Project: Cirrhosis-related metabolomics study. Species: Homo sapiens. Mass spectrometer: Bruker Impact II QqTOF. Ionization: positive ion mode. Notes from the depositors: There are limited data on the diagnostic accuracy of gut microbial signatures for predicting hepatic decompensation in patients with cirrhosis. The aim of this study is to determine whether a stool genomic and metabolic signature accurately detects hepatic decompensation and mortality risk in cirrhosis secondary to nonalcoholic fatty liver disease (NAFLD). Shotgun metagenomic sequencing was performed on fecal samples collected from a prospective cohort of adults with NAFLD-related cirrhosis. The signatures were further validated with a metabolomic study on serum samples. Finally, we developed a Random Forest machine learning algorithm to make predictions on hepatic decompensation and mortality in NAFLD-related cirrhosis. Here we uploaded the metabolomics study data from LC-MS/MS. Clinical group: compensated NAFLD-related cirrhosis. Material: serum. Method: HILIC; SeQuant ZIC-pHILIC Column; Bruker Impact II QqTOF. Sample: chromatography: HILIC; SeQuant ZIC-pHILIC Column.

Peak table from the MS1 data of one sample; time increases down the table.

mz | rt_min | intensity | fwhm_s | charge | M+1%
199.138 | 0.11 | 4.9e2 | 8 | - | -
561.324 | 0.17 | 4.4e2 | 9 | - | -
227.183 | 0.18 | 4.8e2 | 6 | - | -
325.318 | 0.21 | 4.2e2 | 10 | - | -
329.220 | 0.24 | 7.9e2 | 17 | - | -
344.234 | 0.24 | 5.0e2 | 13 | - | -
411.259 | 0.24 | 4.6e2 | 10 | - | -
309.236 | 0.24 | 4.4e2 | 6 | - | -
297.248 | 0.24 | 3.9e2 | 10 | - | -
371.324 | 0.25 | 4.1e2 | 12 | - | -
312.206 | 0.25 | 3.5e2 | 6 | - | -
117.096 | 0.28 | 5.2e2 | 24 | - | -
133.111 | 0.28 | 4.8e2 | 9 | - | -
283.272 | 0.31 | 6.8e2 | 8 | - | -
378.095 | 0.31 | 5.2e2 | 16 | - | -
391.292 | 0.34 | 4.9e2 | 20 | - | -
347.204 | 0.35 | 6.1e2 | 11 | - | -
146.087 | 0.38 | 6.6e2 | 50 | - | -
89.064 | 0.38 | 6.5e2 | 9 | - | -
102.132 | 0.39 | 5.9e2 | 8 | - | -
168.080 | 0.39 | 5.8e2 | 17 | - | -
167.111 | 0.39 | 5.0e2 | 10 | - | -
696.941 | 0.39 | 3.7e2 | 6 | - | -
153.071 | 0.44 | 6.1e2 | 8 | - | -
348.318 | 0.44 | 4.4e2 | 23 | - | -
313.280 | 0.44 | 4.1e2 | 14 | - | -
296.123 | 0.44 | 7.8e2 | 30 | - | -
181.127 | 0.44 | 3.6e2 | 9 | - | -
682.493 | 0.48 | 4.9e2 | 15 | - | -
561.318 | 0.48 | 3.7e2 | 9 | - | -
314.154 | 0.50 | 5.7e2 | 8 | - | -
153.096 | 0.51 | 5.5e2 | 17 | - | -
210.091 | 0.53 | 6.3e2 | 7 | - | -
141.119 | 0.53 | 7.1e2 | 9 | - | -
166.103 | 0.57 | 6.1e2 | 8 | - | -
227.207 | 0.57 | 6.0e2 | 6 | - | -
344.236 | 0.59 | 6.5e2 | 22 | - | -
213.191 | 0.59 | 5.5e2 | 9 | - | -
340.042 | 0.59 | 7.0e2 | 41 | - | -
171.107 | 0.61 | 6.4e2 | 12 | - | -
